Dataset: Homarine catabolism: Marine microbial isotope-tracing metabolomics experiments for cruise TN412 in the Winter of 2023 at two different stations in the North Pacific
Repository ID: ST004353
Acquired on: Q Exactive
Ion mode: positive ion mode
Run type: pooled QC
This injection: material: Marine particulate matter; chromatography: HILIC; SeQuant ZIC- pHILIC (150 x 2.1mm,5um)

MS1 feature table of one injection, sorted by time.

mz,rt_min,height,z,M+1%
714.566,11.03,8.0e4,1,49
134.081,11.03,6.9e4,-,-
205.987,11.03,6.8e4,-,-
421.549,11.03,5.9e4,-,-
80.948,11.05,4.0e5,-,-
112.087,11.05,3.9e5,-,-
97.077,11.05,3.8e5,-,-
104.071,11.05,3.2e5,-,-
140.082,11.05,2.0e5,-,-
95.044,11.05,1.9e5,-,-
162.076,11.05,1.9e5,-,-
87.092,11.05,1.8e5,-,-
137.082,11.05,1.7e5,-,-
102.067,11.05,1.5e5,1,13
82.538,11.05,1.5e5,-,-
117.066,11.05,1.4e5,-,-
82.946,11.05,1.3e5,-,-
69.045,11.05,1.2e5,-,-
136.087,11.05,1.1e5,-,-
127.087,11.05,9.9e4,-,-
103.087,11.05,9.5e4,-,-
126.066,11.05,8.9e4,-,-
152.082,11.05,8.7e4,-,-
156.978,11.05,8.6e4,-,-
131.082,11.05,8.5e4,-,-
151.098,11.05,8.4e4,-,-
145.097,11.05,8.4e4,-,-
128.082,11.05,7.0e4,-,-
166.098,11.05,6.7e4,-,-
115.087,11.05,6.3e4,-,-
114.066,11.05,5.6e4,-,-
183.996,11.05,5.3e4,-,-
155.093,11.05,5.3e4,-,-
718.022,11.06,3.0e5,-,-
110.072,11.06,2.6e5,-,-
720.019,11.06,2.3e5,-,-
168.090,11.06,2.1e5,-,-
339.049,11.06,2.0e5,-,-
722.017,11.06,1.4e5,-,-
167.093,11.06,1.3e5,-,-
714.029,11.06,1.2e5,-,-
104.074,11.06,1.1e5,-,-
172.991,11.06,1.1e5,-,-
111.092,11.06,9.7e4,-,-
149.082,11.06,9.5e4,-,-
343.006,11.06,9.4e4,-,-
505.049,11.06,8.8e4,-,-
154.980,11.08,3.3e5,-,-
660.064,11.08,2.6e5,-,-
445.055,11.08,1.8e5,-,-
447.052,11.08,1.7e5,-,-
168.096,11.08,7.3e4,-,-
151.083,11.08,6.6e4,-,-
558.052,11.08,6.1e4,-,-
167.087,11.08,5.5e4,-,-
363.553,11.08,5.0e4,-,-
393.051,11.09,3.9e5,-,-
287.044,11.09,2.7e5,-,-
658.067,11.09,2.2e5,-,-
872.077,11.09,1.8e5,-,-
420.551,11.09,1.3e5,-,-
337.052,11.09,1.1e5,-,-
472.556,11.09,1.1e5,-,-
713.567,11.09,1.0e5,-,-
870.079,11.09,8.8e4,-,-
553.559,11.09,7.8e4,-,-
416.557,11.09,6.1e4,-,-
95.050,11.09,5.8e4,-,-
611.055,11.09,5.3e4,-,-
555.056,11.11,4.2e5,-,-
607.061,11.11,3.5e5,-,-
365.550,11.11,1.5e5,-,-
549.065,11.11,1.3e5,-,-
111.040,11.11,1.1e5,-,-
471.557,11.11,1.1e5,-,-
712.569,11.11,9.6e4,-,-
174.995,11.11,7.9e4,-,-
341.045,11.11,7.8e4,-,-
552.560,11.11,7.2e4,-,-
526.558,11.11,5.9e4,-,-
232.044,11.11,5.8e4,-,-
189.123,11.11,5.5e4,-,-
181.038,11.13,2.3e5,-,-
164.092,11.13,9.2e4,-,-
207.984,11.13,6.7e4,-,-
158.981,11.14,1.7e5,-,-
417.555,11.14,1.3e5,-,-
473.554,11.14,7.8e4,-,-
310.550,11.14,7.4e4,-,-
181.986,11.14,5.3e4,-,-
391.054,11.16,4.1e5,-,-
556.055,11.16,2.5e5,1,45
495.063,11.16,2.4e5,-,-
395.048,11.16,1.8e5,-,-
419.552,11.16,1.6e5,-,-
603.066,11.16,1.6e5,1,63
656.070,11.16,1.5e5,-,-
871.078,11.16,1.4e5,-,-
289.041,11.16,9.8e4,-,-
397.045,11.16,7.8e4,-,-
551.561,11.16,6.7e4,-,-
168.954,11.16,5.2e4,-,-
550.063,11.17,3.4e5,-,-
605.064,11.17,3.4e5,1,53
503.051,11.17,3.0e5,-,-
442.060,11.17,2.9e5,-,-
873.076,11.17,2.7e5,1,75
283.050,11.17,2.6e5,-,-
662.062,11.17,2.0e5,-,-
609.058,11.17,1.9e5,-,-
418.554,11.17,1.6e5,-,-
389.057,11.17,1.6e5,-,-
723.052,11.17,1.2e5,-,-
71.038,11.17,1.1e5,-,-
94.546,11.17,1.1e5,-,-
344.042,11.17,1.0e5,-,-
664.058,11.17,9.4e4,-,-
366.549,11.17,8.6e4,-,-
711.570,11.17,6.7e4,-,-
470.559,11.17,6.6e4,-,-
474.553,11.17,6.4e4,-,-
452.045,11.17,6.2e4,-,-
554.557,11.17,5.7e4,-,-
347.145,11.19,3.4e5,1,16
312.547,11.19,1.3e5,-,-
164.960,11.19,1.1e5,-,-
313.546,11.19,8.8e4,-,-
392.051,11.19,8.1e4,-,-
877.069,11.19,7.4e4,1,79
88.064,11.19,6.7e4,-,-
716.562,11.19,5.0e4,-,-
394.049,11.19,5.0e4,-,-
152.983,11.20,4.1e5,1,14
608.059,11.20,1.3e5,-,-
364.552,11.20,1.1e5,-,-
117.955,11.20,7.2e4,-,-
198.011,11.22,3.0e5,-,-
166.957,11.22,1.2e5,-,-
198.004,11.22,1.1e5,-,-
200.008,11.22,1.0e5,-,-
183.984,11.22,5.9e4,-,-
86.097,11.23,9.9e4,-,-
170.958,11.23,8.8e4,-,-
150.076,11.23,6.4e4,-,-
97.089,11.23,6.2e4,-,-
193.127,11.23,4.9e4,-,-
115.958,11.25,2.5e5,-,-
209.987,11.25,1.3e5,-,-
168.961,11.25,1.3e5,-,-
180.105,11.25,1.1e5,-,-
179.102,11.25,1.0e5,-,-
183.034,11.25,9.2e4,-,-
93.070,11.25,8.5e4,-,-
120.066,11.26,3.7e5,-,-
102.055,11.26,8.9e4,-,-
173.092,11.26,8.7e4,-,-
250.129,11.26,7.8e4,-,-
211.984,11.26,7.7e4,-,-
253.142,11.28,2.1e5,-,-
130.086,11.28,1.1e5,-,-
159.936,11.28,7.3e4,-,-
289.929,11.28,6.9e4,-,-
99.980,11.28,5.4e4,-,-
184.030,11.30,3.9e5,1,8
104.107,11.30,2.6e5,-,-
159.017,11.30,1.7e5,-,-
175.108,11.30,1.4e5,-,-
198.965,11.30,1.3e5,-,-
200.962,11.30,1.0e5,-,-
116.082,11.30,8.9e4,-,-
217.894,11.30,8.4e4,-,-
174.087,11.30,8.3e4,-,-
157.939,11.30,8.2e4,-,-
161.014,11.30,8.1e4,-,-
294.885,11.30,7.8e4,-,-
145.097,11.30,7.6e4,-,-
215.897,11.30,7.0e4,-,-
292.888,11.30,7.0e4,-,-
100.087,11.30,6.7e4,-,-
175.098,11.30,6.4e4,-,-
296.882,11.30,6.4e4,-,-
198.098,11.30,6.3e4,-,-
173.916,11.30,6.2e4,-,-
142.098,11.30,6.0e4,-,-
311.817,11.30,5.8e4,-,-
144.077,11.30,5.6e4,-,-
101.071,11.31,4.2e5,-,-
132.102,11.31,1.7e5,-,-
87.092,11.31,1.6e5,-,-
163.098,11.31,1.2e5,-,-
131.082,11.31,1.2e5,-,-
87.056,11.31,1.2e5,-,-
111.092,11.31,1.2e5,-,-
114.067,11.31,1.1e5,-,-
103.087,11.31,1.0e5,-,-
155.093,11.31,9.4e4,-,-
292.785,11.31,8.2e4,-,-
100.040,11.31,7.7e4,-,-
112.051,11.31,7.4e4,-,-
191.093,11.31,5.8e4,-,-
